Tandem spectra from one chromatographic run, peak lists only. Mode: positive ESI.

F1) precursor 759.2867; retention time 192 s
759.2875 100
297.1249 65
339.1350 23
473.1618 19
271.1118 15
209.1100 12
280.1133 12
254.1387 12
340.1254 11
474.1719 10
626.2614 9
741.3101 9
523.2452 9
210.1192 8

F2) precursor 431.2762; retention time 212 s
431.2789 100
357.1785 11
101.0155 10
293.0747 10
97.0921 9
163.1160 8
383.1582 7
384.1324 6
303.1836 5
392.7558 5

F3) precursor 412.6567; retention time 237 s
367.1246 100
270.0636 58
294.0818 53
265.0619 49
397.1444 47
183.0421 43
225.0461 37
210.0460 36
290.0887 33
314.0895 30
161.0330 29
339.0597 29
340.1215 27
226.0475 26

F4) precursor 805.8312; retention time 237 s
383.0874 100
369.0842 42
347.1023 39
384.0912 37
754.3276 28
663.2888 28
450.0601 28
776.3115 25
362.1091 22
432.0475 20
716.2917 19
370.0883 17
662.2847 17
786.3535 16

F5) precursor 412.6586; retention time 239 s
227.0460 100
228.0534 32
220.0447 29
362.1230 26
218.0440 22
277.0574 20
285.0765 18
202.0357 17
200.0569 16
211.0363 16
204.0474 16
397.1397 15
197.0382 15
347.1031 15

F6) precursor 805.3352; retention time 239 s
383.0893 100
450.0624 47
369.0848 42
347.1041 42
384.0941 40
786.3636 24
663.2841 23
432.0514 23
749.3287 22
754.3339 19
362.1151 19
421.0674 18
716.2968 17
568.1436 17

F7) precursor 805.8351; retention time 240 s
383.0897 100
369.0848 51
384.0953 36
450.0595 35
347.1040 34
432.0509 33
663.2893 32
754.3349 25
362.1139 24
716.2943 23
568.1398 21
662.2887 21
534.1665 21
451.0653 19

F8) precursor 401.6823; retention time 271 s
362.0896 100
361.0793 60
163.1148 20
333.0888 19
296.0783 15
363.0934 14
123.0793 12
278.1067 12
279.0786 12
151.0767 11
334.0934 11
235.0861 7
192.0678 7
221.1045 6

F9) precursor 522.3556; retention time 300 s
522.3504 100
184.0723 65
104.1089 45
125.0007 17
505.3538 12
182.0296 12
221.0790 10
218.9686 10
345.0908 10
479.1032 9
413.4338 9
339.3016 7
340.3041 7
399.1779 7

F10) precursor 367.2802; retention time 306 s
367.2823 100
254.9183 7
365.1617 7
136.9292 6
309.2382 5
291.1182 4
321.2066 4

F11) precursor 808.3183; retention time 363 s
754.3295 100
755.3430 81
798.2551 65
799.2396 42
151.0768 36
360.0997 31
738.2237 29
163.1083 28
441.0117 27
736.2790 25
614.1408 24
736.2337 23
456.0261 22
574.1007 22

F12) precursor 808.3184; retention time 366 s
754.3301 100
798.2483 56
755.3389 48
738.2220 36
799.2586 22
362.1139 19
556.1052 18
736.3263 18
797.2465 16
756.2414 16
694.3239 15
739.2217 12
676.3188 12
135.0827 11

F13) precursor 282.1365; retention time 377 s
252.1282 100
282.1373 89
264.1266 44
243.1234 37
241.1218 37
242.1316 30
215.1079 25
229.1215 20
253.1329 16
209.1074 12
250.1265 10
265.1372 9
222.1314 9
222.1096 8

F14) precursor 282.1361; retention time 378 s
252.1283 100
282.1391 28
241.1270 21
215.1079 18
250.1225 16
229.1215 13
253.1294 10
223.1295 10
117.0511 9
215.1772 8
213.0919 8
231.1255 8
202.1000 8
231.0901 7

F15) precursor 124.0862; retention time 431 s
124.0868 100
85.0476 14

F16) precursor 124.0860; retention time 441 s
124.0847 100
107.0619 9

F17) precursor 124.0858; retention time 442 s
124.0865 100
107.0392 13
84.0430 12
102.9531 10
107.0847 7

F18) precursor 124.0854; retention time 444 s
124.0854 100
83.0588 6

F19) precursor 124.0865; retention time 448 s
124.0872 100
124.0380 24
123.0892 13

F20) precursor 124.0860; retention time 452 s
124.0868 100
83.0624 21
107.0578 8

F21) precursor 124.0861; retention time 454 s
124.0863 100
97.9991 10
107.0493 6

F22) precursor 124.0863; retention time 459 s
124.0859 100
123.0916 19
124.0365 16
123.0613 5
123.9665 4

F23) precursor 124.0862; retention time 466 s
124.0854 100
107.0595 10

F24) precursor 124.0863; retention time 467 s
124.0844 100
83.0591 10
83.0476 8
84.0478 5

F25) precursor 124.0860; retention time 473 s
124.0876 100
107.0605 6

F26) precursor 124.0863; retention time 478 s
124.0860 100
107.0609 6

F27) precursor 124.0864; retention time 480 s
124.0857 100
83.0614 4

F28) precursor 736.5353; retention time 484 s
736.5384 100
572.5265 14
554.5263 7
282.2782 4
320.2555 4
266.2714 4
270.2806 4
536.5048 3
573.5200 3
449.2876 3
182.0548 2
157.0464 2
298.1018 2
537.5123 2

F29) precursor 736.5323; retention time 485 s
736.5316 100
482.3038 11
572.5203 10
282.2773 7
554.5127 6
337.1327 5
666.6599 5
83.0125 4
443.9293 4
625.2920 4
653.7758 4
320.2531 4
139.0220 3
265.2679 3

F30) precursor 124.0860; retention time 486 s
124.0871 100
84.0447 5
83.0601 5

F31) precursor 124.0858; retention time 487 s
124.0855 100
107.0590 3

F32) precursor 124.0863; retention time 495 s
124.0856 100
83.0563 9

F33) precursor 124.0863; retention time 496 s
124.0857 100
83.0579 5

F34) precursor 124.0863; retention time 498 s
124.0867 100
84.0547 4

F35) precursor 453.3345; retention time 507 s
187.0365 100
188.0407 12
221.0693 9
205.0409 9
155.0103 8
209.0804 6
339.0905 6
189.1114 6
109.1027 5
295.1144 5

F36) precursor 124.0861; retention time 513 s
124.0862 100
83.0606 4

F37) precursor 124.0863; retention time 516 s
124.0865 100
84.0425 5

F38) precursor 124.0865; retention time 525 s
124.0854 100
84.0454 3

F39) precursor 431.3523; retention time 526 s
431.3546 100
167.0687 46
207.1029 17
165.0931 15
193.0863 14
429.3769 13
149.1022 10
168.0751 9
90.9745 9
305.2016 8
107.0866 8
151.0775 7
179.0741 7
173.1381 6

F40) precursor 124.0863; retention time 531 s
124.0866 100
115.9582 4

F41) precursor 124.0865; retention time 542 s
124.0856 100
123.0901 12
124.0400 7
123.9622 4

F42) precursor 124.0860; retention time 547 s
124.0866 100
109.0718 5
83.0645 5

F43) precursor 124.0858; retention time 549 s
124.0859 100
83.0597 4
84.0534 2

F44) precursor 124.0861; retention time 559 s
124.0862 100
83.0590 4

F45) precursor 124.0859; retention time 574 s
124.0860 100
83.0581 9

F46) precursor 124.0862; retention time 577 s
124.0844 100
83.0634 20
107.0573 10

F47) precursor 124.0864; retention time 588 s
124.0870 100
107.0585 6

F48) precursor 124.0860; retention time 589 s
124.0856 100
83.0570 4

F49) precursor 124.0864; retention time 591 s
124.0861 100
83.0584 3

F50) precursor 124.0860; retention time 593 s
124.0873 100
107.0585 10
84.0630 6
83.0656 5

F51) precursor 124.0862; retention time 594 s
124.0863 100
83.0603 6

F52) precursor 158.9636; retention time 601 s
90.9748 100
158.9635 12

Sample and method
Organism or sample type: Homo sapiens
Instrument: maXis
Study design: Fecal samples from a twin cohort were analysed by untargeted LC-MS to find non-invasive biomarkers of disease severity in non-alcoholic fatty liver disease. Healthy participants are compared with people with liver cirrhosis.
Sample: material: feces; clinical group: liver cirrhosis; method: reverse phase C18, ESI positive, maXis II; extract: methanol-water (1:1)
Data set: twin study
